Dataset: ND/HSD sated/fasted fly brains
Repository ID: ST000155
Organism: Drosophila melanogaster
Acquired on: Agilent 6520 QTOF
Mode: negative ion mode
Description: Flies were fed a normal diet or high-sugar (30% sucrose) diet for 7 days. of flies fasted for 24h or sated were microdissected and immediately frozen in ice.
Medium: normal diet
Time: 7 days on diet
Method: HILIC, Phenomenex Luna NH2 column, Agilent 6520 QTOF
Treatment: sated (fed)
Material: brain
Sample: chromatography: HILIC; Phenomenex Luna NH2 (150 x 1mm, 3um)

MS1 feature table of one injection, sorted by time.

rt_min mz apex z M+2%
26.41 551.817 9.1e2 - -
26.43 176.981 1.3e3 - -
26.44 439.875 1.9e3 - -
26.44 364.887 1.1e3 - -
26.48 380.904 1.6e3 - -
26.48 392.853 8.1e2 - -
26.49 196.904 1.3e3 - -
26.49 432.831 1.3e3 - -
26.49 596.799 8.0e2 1 -
26.51 276.883 1.0e3 - -
26.53 332.887 9.8e2 - -
26.53 248.972 9.6e2 - -
26.54 880.023 2.2e3 - -
26.54 458.830 1.7e3 - -
26.56 612.786 1.3e3 - -
26.58 132.937 2.5e3 - -
26.58 197.040 9.3e2 - -
26.58 212.918 9.1e2 - -
26.59 176.046 1.2e3 - -
26.61 254.955 1.1e3 - -
26.61 186.980 1.0e3 - -
26.61 276.879 9.9e2 - -
26.61 537.806 9.7e2 - -
26.64 595.782 8.1e2 - -
26.68 516.802 8.2e2 - -
26.69 254.960 8.7e2 - -
26.73 374.854 1.5e3 - -
26.73 176.980 1.1e3 - -
26.76 358.880 1.5e3 1 -
26.76 1000.919 1.2e3 - -
26.79 260.917 1.4e3 - -
26.83 212.914 1.2e3 - -
26.84 552.818 2.4e3 - -
26.84 272.880 1.5e3 - -
26.84 314.889 1.3e3 - -
26.84 176.047 1.1e3 - -
26.84 550.769 9.1e2 - -
26.84 285.048 8.2e2 - -
26.86 372.866 1.9e3 - -
26.86 196.905 1.8e3 - -
26.86 490.801 1.7e3 - -
26.86 330.848 8.5e2 - -
26.88 1000.927 9.6e2 - -
26.88 254.956 8.6e2 - -
26.89 734.767 8.7e2 1 -
26.89 658.789 8.4e2 - -
26.91 431.834 8.8e2 - -
26.91 152.936 8.4e2 - -
26.91 637.786 8.4e2 - -
26.91 208.073 8.2e2 - -
26.93 285.046 1.0e3 - -
26.93 313.900 8.5e2 - -
26.94 577.818 1.9e3 - -
26.94 442.869 1.3e3 - -
26.96 533.812 1.8e3 - -
26.96 638.782 1.7e3 - -
26.96 596.810 1.2e3 - -
26.96 198.951 8.7e2 - -
26.98 259.921 2.3e3 - -
26.98 519.849 2.0e3 - -
26.98 353.858 1.8e3 - -
26.98 655.794 1.0e3 - -
26.98 622.822 9.3e2 - -
26.98 379.909 8.2e2 - -
26.99 257.925 2.7e3 - -
26.99 196.908 1.9e3 - -
26.99 663.790 1.4e3 2 -
27.01 656.792 1.9e3 - -
27.01 416.872 1.8e3 - -
27.01 276.881 1.0e3 - -
27.03 254.958 9.6e2 - -
27.03 332.893 8.9e2 - -
27.04 499.842 1.3e3 - -
27.04 212.913 1.2e3 - -
27.04 225.511 9.6e2 - -
27.04 295.888 9.2e2 - -
27.06 657.792 1.1e3 - -
27.06 682.795 9.8e2 - -
27.06 252.924 9.4e2 - -
27.08 137.937 1.9e3 - -
27.08 455.836 1.6e3 - -
27.08 477.840 1.4e3 - -
27.08 314.896 1.1e3 - -
27.08 682.789 9.4e2 - -
27.09 500.839 2.4e3 1 -
27.09 176.930 2.1e3 - -
27.09 138.938 1.9e3 - -
27.09 260.920 1.7e3 - -
27.09 595.796 9.8e2 - -
27.09 478.840 8.6e2 - -
27.11 214.914 2.8e3 - -
27.11 354.856 1.6e3 - -
27.11 285.050 1.1e3 - -
27.11 432.828 9.4e2 - -
27.11 700.797 9.2e2 - -
27.11 174.058 9.2e2 - -
27.13 439.876 2.3e3 - -
27.13 415.874 2.0e3 - -
27.13 226.009 1.4e3 - -
27.13 317.892 8.1e2 - -
27.13 207.000 8.0e2 - -
27.14 430.835 2.9e3 - -
27.14 517.851 2.4e3 - -
27.14 311.904 2.1e3 - -
27.14 520.848 1.6e3 - -
27.14 275.880 1.3e3 - -
27.14 312.986 1.0e3 - -
27.14 502.840 9.2e2 - -
27.14 366.887 8.8e2 - -
27.16 318.888 2.8e3 1 -
27.16 458.830 1.9e3 - -
27.16 441.872 1.6e3 - -
27.16 276.113 1.4e3 - -
27.16 560.805 1.2e3 - -
27.16 553.818 1.1e3 - -
27.16 276.929 1.0e3 - -
27.16 760.767 8.9e2 - -
27.16 639.783 8.8e2 - -
27.16 400.864 8.1e2 - -
27.18 535.809 3.3e3 - -
27.18 413.876 1.6e3 - -
27.18 580.815 1.5e3 1 -
27.18 272.879 1.0e3 - -
27.19 186.975 1.7e3 - -
27.21 314.893 1.3e3 - -
27.21 416.269 1.1e3 - -
27.23 457.832 2.4e3 - -
27.23 212.916 9.6e2 - -
27.24 380.905 1.6e3 - -
27.24 134.973 1.1e3 - -
27.24 233.042 1.1e3 - -
27.26 235.182 1.8e3 - -
27.26 371.868 1.7e3 - -
27.26 366.891 8.8e2 - -
27.29 176.931 1.8e3 - -
27.29 253.021 1.1e3 - -
27.29 563.369 8.9e2 - -
27.29 595.790 8.5e2 - -
27.31 212.913 9.1e2 - -
27.33 209.935 9.6e2 - -
27.34 617.417 9.9e2 - -
27.34 693.449 8.1e2 - -
27.36 330.912 8.6e2 - -
27.36 591.401 8.4e2 - -
27.38 773.412 8.4e2 1 -
27.38 152.932 8.2e2 - -
27.39 214.916 2.1e3 - -
27.39 923.732 2.0e3 3 -
27.39 281.249 1.7e3 - -
27.39 439.879 1.6e3 - -
27.41 695.464 2.7e3 1 -
27.41 851.416 1.3e3 1 -
27.41 645.451 8.5e2 - -
27.43 697.481 2.6e3 1 -
27.43 671.466 1.4e3 1 -
27.43 227.201 8.8e2 - -
27.44 933.076 1.1e3 3 -
27.44 775.451 1.0e3 1 -
27.44 432.834 1.0e3 - -
27.44 374.854 8.3e2 - -
27.46 265.149 3.5e3 - -
27.46 413.825 1.3e3 - -
27.46 855.450 1.3e3 1 -
27.46 380.903 1.2e3 - -
27.48 214.913 2.1e3 - -
27.48 853.434 1.9e3 1 -
27.48 330.905 1.1e3 - -
27.49 293.177 9.0e2 - -
27.49 673.480 8.7e2 1 -
27.51 225.010 2.9e3 - -
27.51 699.495 1.5e3 1 -
27.53 490.801 1.4e3 1 -
27.56 475.301 1.3e3 - -
27.56 413.856 1.3e3 - -
27.56 631.251 9.0e2 - -
27.58 312.905 2.5e3 - -
27.58 354.855 1.3e3 - -
27.58 596.804 9.0e2 - -
27.58 285.097 8.8e2 - -
27.61 213.013 3.2e3 2 -
27.63 291.086 9.2e2 - -
27.64 372.864 1.5e3 - -
27.64 150.937 1.3e3 - -
27.64 213.513 1.1e3 - -
27.66 283.264 1.6e3 - -
27.66 364.889 1.6e3 - -
27.68 312.901 2.5e3 - -
27.69 380.903 1.2e3 - -
27.71 214.914 2.1e3 - -
27.71 366.888 1.0e3 - -
27.71 293.178 9.0e2 - -
27.73 285.051 1.1e3 - -
27.74 176.046 1.4e3 - -
27.76 435.083 1.1e3 - -
27.78 330.911 1.1e3 - -
27.83 209.932 8.9e2 - -
27.88 477.839 1.3e3 - -
27.88 291.091 8.3e2 - -
27.89 254.906 1.1e3 - -
27.91 372.861 9.6e2 - -
27.93 265.148 1.6e3 - -
27.94 235.180 1.2e3 - -
27.96 152.931 9.1e2 - -
27.99 372.865 1.1e3 - -
27.99 1000.918 9.1e2 - -
28.01 710.471 1.3e3 2 -
28.01 176.929 1.3e3 - -
28.03 285.047 9.8e2 - -
28.04 294.889 1.9e3 - -
28.06 233.045 1.0e3 - -
28.09 114.926 1.2e3 - -
28.11 116.965 2.3e3 - -
28.11 196.908 1.2e3 - -
28.14 235.181 1.5e3 - -
28.14 166.025 8.0e2 - -
28.16 723.479 1.5e3 2 -
28.18 312.904 2.7e3 - -
28.18 935.464 1.2e3 1 -
28.18 196.904 1.0e3 - -
28.19 270.884 2.0e3 - -
28.19 467.231 1.7e3 2 -
28.19 138.938 1.0e3 - -
28.19 710.970 8.7e2 2 -
28.21 416.877 1.0e3 - -
28.23 254.904 9.4e2 - -
28.26 938.481 1.1e3 - -
28.26 595.778 8.4e2 - -
28.28 723.986 1.1e3 - -
28.28 122.032 9.9e2 - -
28.28 134.972 8.1e2 - -
28.31 937.483 2.4e3 1 -
28.31 173.077 1.0e3 - -
28.33 455.231 1.1e3 2 -
28.33 199.172 9.2e2 - -
28.36 234.922 3.0e3 - -
28.36 468.741 2.1e3 - -
28.36 366.886 1.1e3 - -
28.38 353.860 1.1e3 - -
28.38 501.837 8.5e2 - -
28.39 594.776 1.6e3 - -
28.39 233.042 1.1e3 - -
28.39 413.822 9.2e2 - -
28.39 177.040 9.0e2 - -
28.39 413.873 9.0e2 - -
28.43 358.877 1.2e3 - -
28.46 939.499 1.5e3 1 -
28.46 272.882 8.0e2 - -
28.48 469.247 3.1e3 - -
28.48 399.863 1.1e3 - -
28.48 553.818 9.1e2 - -
28.49 285.051 9.8e2 - -
28.51 413.858 1.1e3 - -
28.51 416.872 1.0e3 - -
28.53 214.913 1.7e3 - -
28.53 196.904 1.1e3 - -
28.54 456.239 1.1e3 - -
28.54 353.856 8.6e2 - -
28.54 691.973 8.2e2 - -
28.54 247.049 8.1e2 - -
28.56 469.749 1.7e3 2 -
28.56 285.045 9.2e2 - -
28.56 314.900 9.2e2 - -
28.58 270.882 2.0e3 - -
28.59 656.791 1.1e3 - -
28.63 208.069 1.5e3 - -
28.64 318.888 1.6e3 - -
28.68 176.930 1.4e3 - -
28.68 435.079 1.0e3 - -
28.68 330.981 8.9e2 - -
28.73 439.876 1.0e3 - -
28.73 499.842 9.1e2 - -
28.76 638.782 9.5e2 - -
28.78 1030.013 8.5e2 - -
28.78 520.849 8.0e2 - -
28.81 285.099 1.1e3 - -
28.81 196.905 1.0e3 - -
28.83 293.175 8.9e2 - -
28.84 138.939 1.3e3 - -
28.84 134.973 1.1e3 - -
28.84 435.084 1.1e3 - -
28.86 552.814 1.6e3 - -
28.86 441.874 1.0e3 - -
28.86 612.783 8.5e2 - -
28.89 285.049 9.5e2 - -
28.91 285.095 1.0e3 - -
28.91 141.016 8.7e2 - -
28.93 430.835 1.4e3 - -
28.93 311.903 9.6e2 - -
28.93 260.919 8.3e2 - -
28.94 143.108 1.2e3 - -
28.94 413.825 1.2e3 - -
28.94 330.914 8.7e2 - -
28.96 358.880 1.1e3 - -
28.96 442.869 8.1e2 - -
28.96 227.202 8.0e2 - -
28.99 137.936 9.6e2 - -
28.99 490.801 8.5e2 - -
29.03 1002.923 1.3e3 - -
29.03 967.999 1.1e3 - -
29.06 171.139 1.1e3 - -
29.06 356.994 8.9e2 - -
29.09 193.054 9.4e2 - -
29.09 212.912 8.8e2 - -
29.11 199.170 8.6e2 - -
29.13 413.824 1.1e3 - -
29.13 209.933 8.6e2 - -
29.14 214.913 1.5e3 - -
29.14 294.889 1.5e3 - -
29.14 254.905 1.0e3 - -
29.16 138.939 9.2e2 - -
29.16 311.902 8.7e2 - -
29.19 270.881 1.9e3 1 -
29.19 177.043 8.5e2 - -
29.21 294.891 1.3e3 - -
29.21 186.972 8.6e2 - -
29.23 274.880 1.8e3 - -
29.23 257.924 1.4e3 - -
29.23 150.935 1.4e3 - -
29.23 1030.013 9.8e2 - -
29.23 285.095 9.8e2 - -
29.24 594.775 1.4e3 - -
29.24 364.893 8.4e2 - -
29.26 579.816 9.5e2 - -
29.28 656.792 9.3e2 - -
29.29 415.874 1.1e3 - -
29.29 253.019 9.6e2 - -
29.33 552.818 1.6e3 - -
29.34 435.083 1.4e3 1 -
29.38 723.476 9.5e2 - -
29.39 356.995 9.0e2 - -
29.46 535.809 1.8e3 - -
29.46 723.982 8.4e2 - -
29.48 208.072 1.5e3 - -
29.48 311.905 9.7e2 - -
29.48 171.141 8.5e2 - -
29.49 358.876 9.0e2 - -
29.53 413.823 9.1e2 - -
29.53 247.048 8.3e2 - -
29.54 1002.916 1.2e3 - -
29.54 519.849 1.0e3 - -
29.69 552.823 1.2e3 - -
29.69 227.202 8.2e2 - -
29.71 196.904 8.8e2 - -
29.74 233.047 1.2e3 - -
29.76 364.889 1.0e3 - -
29.79 274.884 1.4e3 - -
29.83 997.015 1.0e3 - -
29.84 208.072 1.2e3 - -
29.84 233.044 1.1e3 - -
29.86 257.925 1.5e3 - -
29.86 710.473 8.7e2 2 -
29.86 193.054 8.0e2 - -
29.88 165.022 1.4e3 - -
29.88 287.912 1.2e3 - -
29.88 723.481 1.0e3 - -
29.89 455.838 1.0e3 - -
29.91 417.074 8.1e2 - -
29.93 285.046 1.2e3 - -
29.93 254.908 9.2e2 - -
29.96 552.816 1.3e3 - -
29.98 247.051 8.9e2 - -
29.99 293.892 1.6e3 - -
30.03 259.920 1.1e3 - -
30.04 517.852 8.4e2 - -
30.06 435.084 1.4e3 - -
30.08 500.843 9.5e2 - -
30.09 413.873 8.6e2 - -
30.11 274.881 1.7e3 - -
30.11 455.835 1.0e3 - -
30.13 150.936 1.2e3 - -
30.13 415.874 1.1e3 - -
30.16 152.931 1.1e3 - -
30.18 233.047 1.2e3 - -
30.18 265.148 1.2e3 - -
30.18 691.976 9.9e2 - -
30.23 176.928 1.2e3 - -
30.23 356.992 8.6e2 - -
30.24 235.182 1.1e3 - -
30.24 500.836 1.0e3 - -
30.24 354.858 8.5e2 - -
30.29 318.887 1.2e3 - -
30.29 138.940 1.2e3 - -
30.29 380.904 8.8e2 - -
30.33 500.839 9.7e2 - -
30.36 285.098 1.4e3 - -
30.36 259.921 1.0e3 - -
30.36 114.927 8.4e2 - -
30.38 193.055 9.4e2 - -
30.39 293.889 1.4e3 - -
30.39 214.912 1.1e3 - -
30.39 254.907 8.2e2 - -
30.41 233.047 1.2e3 - -
30.44 177.040 9.0e2 - -
30.48 358.877 8.5e2 - -
30.49 1002.928 1.3e3 - -
30.49 265.145 8.7e2 - -
30.53 552.821 1.3e3 - -
30.56 177.042 8.1e2 - -
30.58 265.150 8.9e2 - -
30.58 120.038 8.2e2 - -
